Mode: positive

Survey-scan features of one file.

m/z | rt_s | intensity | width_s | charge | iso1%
284.917 | 639 | 9.7e0 | 3 | - | -
518.318 | 640 | 3.9e1 | 7 | - | -
519.315 | 640 | 1.1e1 | 5 | - | -
172.973 | 640 | 2.3e1 | 4 | - | -
109.529 | 641 | 7.1e0 | 4 | - | -
148.972 | 641 | 6.1e0 | 5 | - | -
115.962 | 644 | 7.6e0 | 4 | - | -
130.969 | 644 | 5.9e1 | 5 | - | -
114.012 | 644 | 5.1e0 | 4 | - | -
153.985 | 645 | 1.8e1 | 5 | - | -
149.962 | 645 | 1.7e1 | 3 | - | -
130.001 | 645 | 1.3e1 | 5 | - | -
128.947 | 646 | 2.2e1 | 5 | - | -
102.033 | 646 | 1.1e1 | 5 | - | -
111.522 | 647 | 3.9e1 | 13 | - | -
113.019 | 647 | 2.2e1 | 10 | - | -
101.047 | 647 | 6.4e0 | 5 | - | -
114.031 | 647 | 3.2e0 | 5 | - | -
182.979 | 648 | 3.9e1 | 6 | - | -
140.960 | 649 | 1.0e1 | 5 | - | -
171.145 | 649 | 5.1e0 | 5 | - | -
139.983 | 650 | 2.6e1 | 5 | - | -
113.015 | 650 | 1.9e1 | 4 | - | -
115.968 | 650 | 1.3e1 | 6 | - | -
139.021 | 650 | 1.0e1 | 6 | - | -
151.979 | 650 | 3.0e0 | 2 | - | -
100.016 | 650 | 1.5e1 | 5 | - | -
183.976 | 651 | 5.1e0 | 4 | - | -
110.020 | 651 | 6.9e1 | 14 | - | -
187.969 | 651 | 1.3e1 | 4 | - | -
182.983 | 652 | 3.9e1 | 3 | - | -
171.992 | 652 | 2.1e1 | 4 | - | -
110.522 | 652 | 1.3e1 | 12 | - | -
102.004 | 652 | 7.1e0 | 3 | - | -
130.971 | 652 | 6.0e1 | 9 | - | -
128.951 | 652 | 2.4e1 | 4 | - | -
236.940 | 652 | 1.3e1 | 3 | - | -
140.995 | 653 | 2.4e1 | 5 | - | -
141.964 | 655 | 8.0e1 | 17 | - | -
128.946 | 655 | 2.2e1 | 3 | - | -
112.974 | 655 | 8.1e0 | 4 | - | -
101.512 | 655 | 6.1e0 | 5 | - | -
184.990 | 656 | 8.0e1 | 8 | - | -
169.967 | 656 | 9.1e0 | 4 | - | -
111.521 | 657 | 4.6e1 | 5 | - | -
112.516 | 657 | 2.3e1 | 4 | - | -
236.937 | 658 | 1.5e1 | 6 | - | -
139.989 | 659 | 3.6e1 | 5 | - | -
157.039 | 659 | 6.7e0 | 4 | - | -
154.996 | 660 | 2.9e1 | 6 | - | -
113.015 | 660 | 2.4e1 | 14 | - | -
143.954 | 661 | 2.3e1 | 5 | - | -
147.973 | 661 | 1.1e1 | 11 | - | -
111.961 | 661 | 6.1e0 | 6 | - | -
128.957 | 662 | 4.1e1 | 8 | - | -
146.993 | 662 | 4.1e0 | 5 | - | -
146.976 | 662 | 6.2e0 | 5 | - | -
101.009 | 663 | 7.1e0 | 4 | - | -
111.864 | 663 | 4.1e0 | 4 | - | -
100.509 | 663 | 4.6e1 | 22 | - | -
110.513 | 663 | 6.1e0 | 4 | - | -
159.961 | 664 | 1.9e1 | 7 | - | -
182.982 | 665 | 4.8e1 | 7 | - | -
175.048 | 665 | 3.0e0 | 4 | - | -
111.519 | 667 | 4.4e1 | 6 | - | -
156.972 | 667 | 1.8e1 | 6 | - | -
157.994 | 668 | 1.9e1 | 7 | - | -
113.019 | 668 | 2.6e1 | 6 | - | -
200.008 | 668 | 1.2e1 | 3 | - | -
165.993 | 668 | 1.1e1 | 5 | - | -
113.970 | 669 | 3.1e1 | 6 | - | -
101.070 | 670 | 2.6e1 | 5 | - | -
145.954 | 670 | 1.9e1 | 4 | - | -
112.962 | 670 | 1.2e1 | 5 | - | -
100.018 | 671 | 8.4e0 | 4 | - | -
119.052 | 671 | 7.1e0 | 8 | - | -
130.970 | 672 | 5.7e1 | 9 | - | -
182.981 | 673 | 4.8e1 | 5 | - | -
110.522 | 673 | 1.1e1 | 4 | - | -
102.030 | 673 | 1.0e1 | 7 | - | -
184.988 | 674 | 8.1e1 | 22 | - | -
100.509 | 674 | 4.2e1 | 9 | - | -
128.957 | 674 | 3.0e1 | 7 | - | -
159.961 | 674 | 2.0e1 | 8 | - | -
110.020 | 675 | 6.9e1 | 17 | - | -
113.013 | 675 | 2.3e1 | 7 | - | -
479.281 | 675 | 8.3e0 | 4 | - | -
286.894 | 675 | 1.1e1 | 4 | - | -
101.075 | 676 | 1.7e1 | 5 | - | -
165.992 | 677 | 2.0e1 | 6 | - | -
114.027 | 677 | 6.1e0 | 4 | - | -
143.962 | 677 | 4.3e1 | 5 | - | -
102.509 | 677 | 7.1e0 | 4 | - | -
141.960 | 678 | 7.8e1 | 5 | - | -
111.520 | 678 | 3.9e1 | 4 | - | -
172.980 | 678 | 2.1e1 | 6 | - | -
130.007 | 678 | 1.0e1 | 3 | - | -
166.976 | 679 | 8.0e0 | 5 | - | -
109.527 | 679 | 5.1e0 | 5 | - | -
128.956 | 680 | 3.0e1 | 9 | - | -
